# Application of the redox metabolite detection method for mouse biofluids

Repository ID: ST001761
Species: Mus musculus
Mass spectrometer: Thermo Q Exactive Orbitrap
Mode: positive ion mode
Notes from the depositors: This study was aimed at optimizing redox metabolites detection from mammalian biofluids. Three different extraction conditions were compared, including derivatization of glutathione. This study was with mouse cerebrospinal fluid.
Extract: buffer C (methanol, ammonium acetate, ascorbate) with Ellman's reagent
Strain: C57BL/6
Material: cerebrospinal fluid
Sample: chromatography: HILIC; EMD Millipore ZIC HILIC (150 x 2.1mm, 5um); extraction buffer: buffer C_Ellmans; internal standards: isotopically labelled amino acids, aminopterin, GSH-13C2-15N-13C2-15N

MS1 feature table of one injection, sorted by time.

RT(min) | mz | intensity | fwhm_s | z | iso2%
14.79 | 497.952 | 2.3e4 | 20 | - | -
14.79 | 127.112 | 2.1e4 | 45 | - | -
14.79 | 476.321 | 2.1e4 | 39 | - | -
14.79 | 100.039 | 2.0e4 | 38 | - | -
14.79 | 550.217 | 1.9e4 | 27 | - | -
14.82 | 207.109 | 6.4e4 | 23 | - | -
14.82 | 175.112 | 3.1e4 | 21 | - | -
14.82 | 314.146 | 2.3e4 | 9 | - | -
14.82 | 123.080 | 2.1e4 | 35 | - | -
14.82 | 141.066 | 1.9e4 | 54 | - | -
14.82 | 621.438 | 1.8e4 | 18 | - | -
14.82 | 163.112 | 1.8e4 | 18 | - | -
14.84 | 197.101 | 4.3e4 | 29 | - | -
14.84 | 175.113 | 4.2e4 | 14 | - | -
14.84 | 185.136 | 3.6e4 | 20 | - | -
14.84 | 154.134 | 2.9e4 | 243 | - | -
14.84 | 236.113 | 2.8e4 | 115 | - | -
14.84 | 89.107 | 2.5e4 | 14 | - | -
14.84 | 191.128 | 2.1e4 | 9 | - | -
14.87 | 442.037 | 6.8e4 | 11 | - | -
14.87 | 120.044 | 4.3e4 | 24 | - | -
14.87 | 312.228 | 3.5e4 | 32 | - | -
14.87 | 173.201 | 3.2e4 | 196 | - | -
14.87 | 194.154 | 2.8e4 | 275 | - | -
14.87 | 74.079 | 2.6e4 | 169 | - | -
14.87 | 180.102 | 2.5e4 | 39 | - | -
14.87 | 118.050 | 2.3e4 | 62 | - | -
14.87 | 760.217 | 1.9e4 | 12 | - | -
14.87 | 170.129 | 1.9e4 | 14 | - | -
14.87 | 408.367 | 1.9e4 | 15 | - | -
14.89 | 122.084 | 2.9e4 | 33 | - | -
14.89 | 279.180 | 1.9e4 | 21 | - | -
14.92 | 139.018 | 1.1e5 | 38 | - | -
14.92 | 556.440 | 1.9e4 | 20 | - | -
14.94 | 185.153 | 2.7e4 | 17 | - | -
14.94 | 127.123 | 2.3e4 | 45 | - | -
14.94 | 247.226 | 2.1e4 | 15 | - | -
14.94 | 112.039 | 2.0e4 | 36 | - | -
14.94 | 88.112 | 1.9e4 | 24 | - | -
14.97 | 798.997 | 1.1e5 | 35 | 1 | -
14.97 | 445.119 | 2.8e4 | 155 | - | -
14.97 | 169.086 | 2.7e4 | 39 | - | -
14.97 | 405.299 | 2.6e4 | 32 | - | -
14.97 | 138.103 | 2.4e4 | 62 | - | -
14.97 | 480.233 | 2.3e4 | 39 | - | -
14.97 | 70.065 | 2.3e4 | 32 | - | -
14.97 | 137.096 | 2.2e4 | 24 | - | -
14.99 | 137.984 | 3.5e4 | 114 | - | -
14.99 | 803.951 | 2.6e4 | 27 | - | -
14.99 | 312.167 | 2.3e4 | 54 | - | -
14.99 | 215.164 | 2.2e4 | 45 | - | -
14.99 | 305.268 | 2.1e4 | 24 | - | -
15.02 | 162.929 | 8.0e4 | 407 | - | -
15.02 | 220.133 | 3.0e4 | 189 | - | -
15.02 | 142.134 | 2.4e4 | 203 | - | -
15.02 | 140.082 | 2.1e4 | 35 | - | -
15.07 | 165.087 | 7.9e4 | 8 | - | -
15.07 | 221.003 | 3.5e4 | 14 | - | -
15.07 | 185.092 | 3.5e4 | 126 | - | -
15.07 | 442.036 | 2.5e4 | 12 | - | -
15.07 | 160.120 | 2.0e4 | 20 | - | -
15.07 | 166.064 | 2.0e4 | 17 | - | -
15.07 | 154.097 | 1.9e4 | 20 | - | -
15.09 | 758.219 | 3.2e4 | 145 | - | -
15.09 | 208.191 | 3.0e4 | 146 | - | -
15.09 | 800.994 | 2.6e4 | 33 | - | -
15.09 | 362.897 | 2.0e4 | 9 | - | -
15.09 | 153.139 | 1.9e4 | 62 | - | -
15.12 | 100.024 | 4.9e4 | 396 | - | -
15.12 | 157.122 | 2.7e4 | 78 | - | -
15.12 | 445.977 | 2.3e4 | 17 | - | -
15.12 | 209.165 | 1.9e4 | 15 | - | -
15.14 | 140.959 | 2.5e4 | 69 | - | -
15.14 | 188.129 | 2.4e4 | 120 | - | -
15.17 | 220.919 | 3.3e4 | 181 | - | -
15.17 | 222.112 | 3.2e4 | 136 | - | -
15.17 | 308.885 | 3.0e4 | 128 | - | -
15.17 | 368.424 | 2.6e4 | 21 | - | -
15.17 | 111.117 | 2.5e4 | 95 | - | -
15.17 | 153.102 | 2.0e4 | 12 | - | -
15.17 | 144.102 | 2.0e4 | 20 | - | -
15.17 | 200.201 | 1.9e4 | 51 | - | -
15.17 | 153.066 | 1.8e4 | 14 | - | -
15.20 | 140.118 | 3.4e4 | 280 | - | -
15.20 | 170.117 | 3.2e4 | 96 | - | -
15.20 | 277.179 | 3.0e4 | 169 | - | -
15.20 | 244.933 | 2.9e4 | 81 | - | -
15.20 | 128.071 | 2.7e4 | 322 | - | -
15.20 | 126.066 | 2.7e4 | 193 | - | -
15.20 | 300.201 | 2.5e4 | 51 | - | -
15.20 | 239.128 | 2.5e4 | 69 | - | -
15.20 | 417.238 | 2.4e4 | 53 | - | -
15.20 | 240.096 | 2.2e4 | 98 | - | -
15.20 | 309.227 | 2.2e4 | 42 | - | -
15.20 | 168.158 | 2.2e4 | 39 | - | -
15.20 | 157.086 | 2.1e4 | 33 | - | -
15.20 | 155.982 | 2.0e4 | 71 | - | -
15.20 | 112.076 | 2.0e4 | 17 | - | -
15.20 | 166.134 | 1.9e4 | 20 | - | -
15.22 | 170.165 | 3.7e4 | 188 | - | -
15.22 | 129.139 | 2.9e4 | 36 | - | -
15.22 | 201.160 | 2.1e4 | 27 | - | -
15.22 | 256.175 | 2.0e4 | 48 | - | -
15.25 | 104.107 | 2.8e4 | 116 | - | -
15.25 | 159.065 | 2.3e4 | 36 | - | -
15.25 | 184.073 | 2.2e4 | 26 | - | -
15.25 | 121.076 | 2.2e4 | 86 | - | -
15.27 | 203.143 | 2.3e4 | 66 | - | -
15.27 | 208.133 | 2.2e4 | 42 | - | -
15.27 | 438.840 | 2.2e4 | 15 | - | -
15.27 | 114.066 | 2.2e4 | 33 | - | -
15.30 | 139.018 | 9.9e4 | 17 | - | -
15.30 | 380.336 | 2.4e4 | 30 | - | -
15.30 | 268.190 | 2.3e4 | 38 | - | -
15.32 | 189.135 | 4.3e4 | 23 | - | -
15.32 | 247.226 | 1.9e4 | 29 | - | -
15.32 | 166.086 | 1.9e4 | 38 | - | -
15.35 | 143.118 | 3.6e4 | 252 | - | -
15.35 | 120.089 | 2.1e4 | 75 | - | -
15.35 | 221.003 | 2.0e4 | 14 | - | -
15.37 | 122.006 | 5.3e4 | 410 | - | -
15.37 | 211.169 | 2.6e4 | 310 | - | -
15.37 | 273.253 | 2.5e4 | 39 | - | -
15.37 | 115.112 | 2.1e4 | 12 | - | -
15.37 | 539.163 | 1.8e4 | 15 | - | -
15.40 | 120.044 | 3.3e4 | 63 | - | -
15.40 | 242.914 | 2.7e4 | 131 | - | -
15.40 | 185.154 | 1.9e4 | 18 | - | -
15.42 | 316.188 | 4.4e4 | 48 | - | -
15.42 | 374.062 | 4.1e4 | 98 | - | -
15.42 | 526.431 | 3.5e4 | 126 | - | -
15.42 | 226.097 | 2.6e4 | 106 | - | -
15.42 | 79.021 | 2.5e4 | 122 | - | -
15.42 | 89.071 | 2.0e4 | 44 | - | -
15.42 | 200.128 | 1.8e4 | 30 | - | -
15.45 | 126.103 | 3.0e4 | 166 | - | -
15.45 | 153.102 | 2.2e4 | 21 | - | -
15.45 | 480.233 | 2.1e4 | 29 | - | -
15.45 | 127.123 | 2.1e4 | 87 | - | -
15.47 | 512.415 | 2.2e4 | 86 | - | -
15.47 | 354.284 | 2.1e4 | 14 | - | -
15.47 | 126.091 | 2.0e4 | 44 | - | -
15.47 | 493.407 | 1.9e4 | 18 | - | -
15.50 | 236.897 | 3.1e4 | 300 | - | -
15.50 | 141.066 | 2.5e4 | 172 | - | -
15.50 | 170.129 | 2.2e4 | 77 | - | -
15.50 | 308.279 | 1.9e4 | 39 | - | -
15.52 | 460.269 | 3.3e4 | 199 | - | -
15.52 | 196.105 | 1.9e4 | 18 | - | -
15.55 | 278.268 | 2.5e4 | 54 | - | -
15.55 | 155.154 | 2.4e4 | 68 | - | -
15.55 | 154.050 | 2.2e4 | 41 | - | -
15.57 | 186.185 | 2.8e4 | 339 | - | -
15.57 | 87.044 | 1.9e4 | 14 | - | -
15.60 | 154.123 | 2.4e4 | 30 | - | -
15.60 | 362.209 | 2.2e4 | 18 | - | -
15.60 | 336.310 | 2.2e4 | 15 | - | -
15.60 | 101.107 | 1.9e4 | 18 | - | -
15.62 | 614.482 | 2.4e4 | 47 | - | -
15.62 | 103.131 | 2.4e4 | 60 | - | -
15.62 | 118.123 | 2.3e4 | 77 | - | -
15.62 | 294.122 | 2.2e4 | 20 | - | -
15.62 | 193.122 | 2.0e4 | 27 | - | -
15.62 | 141.102 | 1.9e4 | 23 | - | -
15.62 | 179.990 | 1.8e4 | 9 | - | -
15.65 | 346.981 | 1.9e4 | 44 | - | -
15.67 | 120.972 | 5.4e4 | 255 | - | -
15.67 | 142.086 | 3.0e4 | 324 | - | -
15.67 | 305.268 | 2.3e4 | 8 | - | -
15.67 | 127.050 | 2.1e4 | 23 | - | -
15.67 | 261.946 | 2.0e4 | 12 | - | -
15.67 | 499.204 | 2.0e4 | 14 | - | -
15.67 | 173.117 | 1.9e4 | 17 | - | -
15.70 | 139.018 | 1.2e5 | 26 | - | -
15.70 | 415.042 | 2.4e4 | 39 | - | -
15.70 | 208.181 | 2.3e4 | 17 | - | -
15.70 | 112.039 | 2.1e4 | 47 | - | -
15.70 | 170.154 | 1.9e4 | 14 | - | -
15.72 | 101.071 | 1.1e5 | 47 | - | -
15.72 | 424.363 | 2.9e4 | 77 | - | -
15.72 | 274.910 | 2.9e4 | 120 | - | -
15.72 | 153.127 | 2.9e4 | 167 | - | -
15.72 | 438.840 | 2.3e4 | 21 | - | -
15.75 | 214.032 | 3.7e4 | 65 | - | -
15.75 | 260.912 | 2.8e4 | 146 | - | -
15.75 | 237.169 | 2.7e4 | 187 | - | -
15.75 | 123.080 | 2.3e4 | 38 | - | -
15.75 | 462.296 | 2.0e4 | 33 | - | -
15.77 | 457.157 | 2.5e4 | 59 | - | -
15.80 | 233.174 | 3.4e4 | 94 | - | -
15.80 | 123.092 | 1.9e4 | 23 | - | -
15.82 | 74.098 | 1.1e5 | 6 | - | -
15.82 | 74.099 | 4.3e4 | 11 | - | -
15.82 | 464.143 | 3.1e4 | 75 | - | -
15.82 | 317.149 | 3.0e4 | 59 | - | -
15.82 | 131.118 | 2.0e4 | 36 | - | -
15.85 | 144.138 | 1.0e5 | 302 | - | -
15.85 | 168.138 | 3.7e4 | 92 | - | -
15.85 | 417.238 | 2.6e4 | 21 | - | -
15.85 | 364.136 | 2.3e4 | 100 | - | -
15.85 | 556.440 | 2.2e4 | 18 | - | -
15.85 | 218.895 | 2.2e4 | 44 | - | -
15.85 | 309.227 | 2.0e4 | 18 | - | -
15.87 | 139.018 | 9.8e4 | 12 | - | -
15.87 | 449.366 | 3.5e4 | 210 | - | -
15.87 | 180.159 | 2.2e4 | 104 | - | -
15.90 | 125.038 | 4.0e4 | 189 | - | -
15.90 | 115.112 | 2.5e4 | 106 | - | -
15.90 | 153.066 | 2.4e4 | 23 | - | -
15.95 | 74.113 | 2.6e4 | 287 | - | -
15.95 | 127.075 | 2.3e4 | 91 | - | -
15.95 | 251.070 | 2.2e4 | 50 | - | -
15.95 | 91.054 | 2.0e4 | 23 | - | -
15.95 | 180.102 | 2.0e4 | 48 | - | -
15.95 | 226.097 | 1.9e4 | 14 | - | -
15.97 | 202.068 | 2.8e4 | 39 | - | -
15.97 | 232.042 | 2.4e4 | 74 | - | -
15.97 | 99.055 | 2.2e4 | 60 | - | -
15.97 | 240.180 | 2.1e4 | 32 | - | -
15.97 | 120.089 | 1.9e4 | 29 | - | -
15.97 | 261.946 | 1.9e4 | 17 | - | -
16.02 | 223.096 | 2.3e4 | 149 | - | -
16.02 | 362.897 | 1.9e4 | 17 | - | -
16.05 | 137.096 | 1.9e4 | 18 | - | -
16.05 | 196.967 | 1.9e4 | 48 | - | -
16.05 | 156.113 | 1.8e4 | 11 | - | -
16.08 | 421.000 | 3.0e4 | 24 | - | -
16.08 | 181.122 | 2.5e4 | 47 | - | -
16.08 | 375.925 | 2.0e4 | 12 | - | -
16.10 | 212.164 | 2.7e4 | 326 | - | -
16.10 | 378.874 | 2.4e4 | 24 | - | -
16.10 | 177.112 | 2.1e4 | 44 | - | -
16.10 | 154.050 | 2.1e4 | 14 | - | -
16.10 | 157.086 | 1.9e4 | 23 | - | -
16.13 | 314.146 | 2.4e4 | 86 | - | -
16.13 | 170.925 | 2.2e4 | 11 | - | -
16.13 | 686.199 | 2.1e4 | 27 | - | -
16.13 | 438.840 | 2.0e4 | 21 | - | -
16.18 | 130.933 | 2.9e4 | 265 | - | -
16.18 | 685.201 | 2.8e4 | 53 | - | -
16.18 | 300.923 | 2.1e4 | 21 | - | -
16.20 | 239.128 | 2.3e4 | 38 | - | -
16.20 | 115.075 | 2.3e4 | 51 | - | -
16.20 | 336.310 | 2.0e4 | 17 | - | -
16.20 | 174.112 | 1.9e4 | 23 | - | -
16.23 | 415.211 | 3.3e4 | 74 | - | -
16.23 | 300.201 | 2.2e4 | 29 | - | -
16.23 | 127.050 | 1.9e4 | 12 | - | -
16.23 | 522.280 | 1.9e4 | 14 | - | -
16.25 | 285.200 | 3.0e4 | 172 | - | -
16.25 | 141.102 | 2.3e4 | 18 | - | -
16.28 | 215.164 | 2.6e4 | 27 | - | -
16.30 | 79.021 | 2.4e4 | 50 | - | -
16.30 | 273.253 | 2.0e4 | 42 | - | -
16.30 | 200.128 | 1.9e4 | 18 | - | -
16.35 | 129.139 | 2.5e4 | 193 | - | -
16.35 | 164.107 | 1.9e4 | 23 | - | -
16.43 | 409.183 | 2.7e4 | 14 | - | -
16.43 | 208.191 | 2.5e4 | 149 | - | -
16.43 | 196.105 | 2.2e4 | 65 | - | -
16.43 | 572.487 | 2.1e4 | 21 | - | -
16.43 | 137.096 | 2.0e4 | 27 | - | -
16.43 | 157.086 | 2.0e4 | 24 | - | -
16.43 | 154.123 | 2.0e4 | 44 | - | -
16.43 | 153.139 | 1.9e4 | 35 | - | -
16.45 | 240.142 | 3.6e4 | 72 | - | -
16.45 | 201.160 | 2.8e4 | 65 | - | -
16.45 | 217.107 | 2.5e4 | 182 | - | -
16.45 | 193.122 | 2.4e4 | 109 | - | -
16.45 | 103.131 | 2.3e4 | 44 | - | -
16.45 | 290.268 | 2.2e4 | 41 | - | -
16.45 | 159.065 | 2.1e4 | 47 | - | -
16.45 | 480.233 | 2.1e4 | 32 | - | -
16.45 | 101.107 | 1.9e4 | 23 | - | -
16.48 | 139.018 | 9.2e4 | 26 | - | -
16.48 | 340.267 | 5.8e4 | 253 | - | -
16.48 | 185.154 | 2.3e4 | 80 | - | -
16.48 | 422.864 | 2.2e4 | 44 | - | -
16.48 | 232.042 | 1.9e4 | 11 | - | -
16.50 | 182.024 | 1.9e4 | 45 | - | -
16.50 | 476.198 | 1.8e4 | 12 | - | -
16.53 | 141.102 | 2.2e4 | 15 | - | -
16.53 | 244.933 | 2.0e4 | 15 | - | -
16.58 | 200.128 | 3.1e4 | 9 | - | -
16.58 | 140.107 | 2.8e4 | 291 | - | -
16.58 | 234.149 | 2.7e4 | 254 | - | -
16.58 | 196.967 | 2.5e4 | 29 | - | -
16.58 | 213.215 | 2.4e4 | 21 | - | -
16.58 | 759.219 | 2.4e4 | 80 | - | -
16.58 | 139.087 | 2.4e4 | 59 | - | -
16.58 | 202.069 | 2.3e4 | 23 | - | -
16.58 | 581.325 | 1.8e4 | 20 | - | -
16.60 | 181.170 | 2.1e4 | 12 | - | -
16.60 | 437.345 | 1.9e4 | 33 | - | -
16.63 | 309.226 | 2.1e4 | 65 | - | -
16.63 | 173.153 | 2.0e4 | 29 | - | -
16.63 | 164.930 | 1.9e4 | 26 | - | -
16.65 | 89.107 | 3.1e4 | 118 | - | -
16.65 | 480.923 | 3.0e4 | 36 | - | -
16.65 | 337.940 | 2.4e4 | 39 | - | -
16.65 | 409.183 | 1.9e4 | 23 | - | -
16.65 | 159.157 | 1.9e4 | 39 | - | -
16.68 | 462.925 | 7.4e4 | 44 | - | -
16.68 | 497.934 | 4.1e4 | 45 | - | -
16.68 | 475.952 | 2.9e4 | 32 | - | -
16.68 | 442.938 | 2.1e4 | 18 | - | -
16.68 | 131.118 | 2.1e4 | 63 | - | -
16.68 | 240.180 | 1.9e4 | 29 | - | -
16.70 | 203.143 | 2.7e4 | 38 | - | -
16.70 | 88.112 | 1.9e4 | 12 | - | -
16.70 | 166.086 | 1.9e4 | 20 | - | -
16.75 | 441.946 | 3.3e4 | 44 | - | -
16.75 | 312.227 | 2.8e4 | 98 | - | -
16.75 | 708.487 | 2.4e4 | 63 | - | -
16.75 | 190.050 | 2.2e4 | 26 | - | -
16.75 | 656.875 | 2.1e4 | 21 | - | -
16.78 | 580.322 | 5.7e4 | 249 | 1 | -
16.78 | 129.066 | 3.0e4 | 308 | - | -
16.78 | 418.961 | 3.0e4 | 27 | - | -
16.78 | 236.113 | 2.7e4 | 216 | - | -
16.78 | 220.182 | 2.5e4 | 243 | - | -
16.78 | 210.112 | 2.4e4 | 87 | - | -
16.78 | 480.233 | 2.2e4 | 29 | - | -
16.80 | 226.097 | 2.3e4 | 100 | - | -
16.80 | 127.050 | 2.3e4 | 148 | - | -
16.80 | 516.979 | 2.2e4 | 23 | - | -
16.80 | 116.071 | 2.0e4 | 20 | - | -
16.83 | 496.900 | 3.1e4 | 35 | - | -
16.83 | 175.112 | 2.0e4 | 38 | - | -
16.83 | 405.299 | 1.9e4 | 23 | - | -
16.85 | 180.102 | 2.2e4 | 12 | - | -
16.88 | 481.956 | 3.7e4 | 42 | - | -
16.88 | 165.139 | 3.2e4 | 160 | - | -
16.88 | 268.190 | 3.0e4 | 259 | - | -
16.88 | 489.397 | 2.5e4 | 20 | - | -
16.88 | 464.143 | 2.5e4 | 57 | - | -
16.88 | 456.916 | 2.1e4 | 17 | - | -
16.88 | 512.415 | 2.0e4 | 26 | - | -
16.88 | 336.310 | 1.9e4 | 44 | - | -
16.88 | 126.091 | 1.9e4 | 8 | - | -
16.90 | 98.984 | 3.8e4 | 33 | - | -
16.90 | 229.235 | 3.1e4 | 91 | - | -
16.90 | 127.112 | 2.8e4 | 219 | - | -
16.93 | 187.180 | 1.9e4 | 26 | - | -
16.93 | 99.055 | 1.8e4 | 48 | - | -
16.95 | 415.009 | 4.1e4 | 30 | - | -
16.95 | 174.992 | 3.9e4 | 225 | - | -
16.95 | 416.001 | 2.1e4 | 23 | - | -
16.98 | 240.096 | 2.3e4 | 26 | - | -
16.98 | 550.217 | 1.9e4 | 33 | - | -
17.01 | 181.122 | 2.4e4 | 75 | - | -
17.01 | 157.086 | 2.0e4 | 21 | - | -
17.03 | 186.149 | 3.8e4 | 336 | - | -
17.03 | 104.107 | 2.5e4 | 164 | - | -
17.03 | 118.068 | 2.5e4 | 35 | - | -
17.06 | 254.175 | 3.1e4 | 212 | - | -
17.06 | 127.123 | 2.8e4 | 17 | - | -
17.06 | 208.133 | 2.3e4 | 172 | - | -
17.06 | 197.154 | 2.3e4 | 94 | - | -
17.06 | 159.100 | 2.1e4 | 21 | - | -
17.06 | 144.102 | 2.0e4 | 20 | - | -
17.08 | 202.068 | 2.6e4 | 20 | - | -
17.08 | 472.339 | 2.4e4 | 56 | - | -
17.08 | 168.158 | 2.3e4 | 48 | - | -
17.08 | 465.376 | 2.1e4 | 32 | - | -
17.08 | 344.227 | 2.0e4 | 17 | - | -
17.08 | 153.066 | 1.9e4 | 9 | - | -
17.08 | 138.103 | 1.9e4 | 30 | - | -
17.11 | 154.123 | 2.5e4 | 24 | - | -
17.11 | 153.127 | 2.4e4 | 29 | - | -
17.11 | 101.071 | 2.3e4 | 68 | - | -
17.11 | 180.159 | 2.2e4 | 38 | - | -
17.11 | 191.128 | 2.1e4 | 21 | - | -
17.11 | 139.087 | 2.1e4 | 32 | - | -
17.11 | 409.183 | 2.0e4 | 8 | - | -
17.11 | 174.112 | 2.0e4 | 39 | - | -
17.13 | 139.018 | 9.7e4 | 30 | - | -
17.13 | 100.039 | 2.8e4 | 272 | - | -
17.18 | 156.149 | 6.0e4 | 279 | - | -
17.18 | 180.110 | 2.5e4 | 66 | - | -
17.18 | 201.160 | 2.0e4 | 32 | - | -
17.18 | 140.959 | 1.8e4 | 12 | - | -
17.21 | 74.079 | 2.5e4 | 48 | - | -
17.21 | 169.086 | 2.4e4 | 125 | - | -
17.21 | 113.071 | 2.4e4 | 65 | - | -
17.21 | 247.226 | 2.2e4 | 27 | - | -
17.21 | 189.148 | 2.1e4 | 23 | - | -
17.21 | 200.128 | 2.1e4 | 44 | - | -
17.21 | 142.948 | 2.0e4 | 30 | - | -
17.23 | 252.159 | 4.0e4 | 228 | - | -
17.26 | 111.117 | 2.4e4 | 116 | - | -
17.26 | 480.233 | 2.3e4 | 26 | - | -
17.26 | 153.102 | 2.0e4 | 80 | - | -
17.28 | 139.018 | 8.8e4 | 12 | - | -
17.28 | 198.112 | 3.9e4 | 178 | - | -
17.31 | 88.112 | 2.5e4 | 60 | - | -
17.31 | 134.117 | 2.2e4 | 36 | - | -
17.33 | 332.999 | 2.8e4 | 317 | - | -
17.33 | 137.071 | 2.0e4 | 39 | - | -
17.36 | 154.050 | 2.2e4 | 83 | - | -
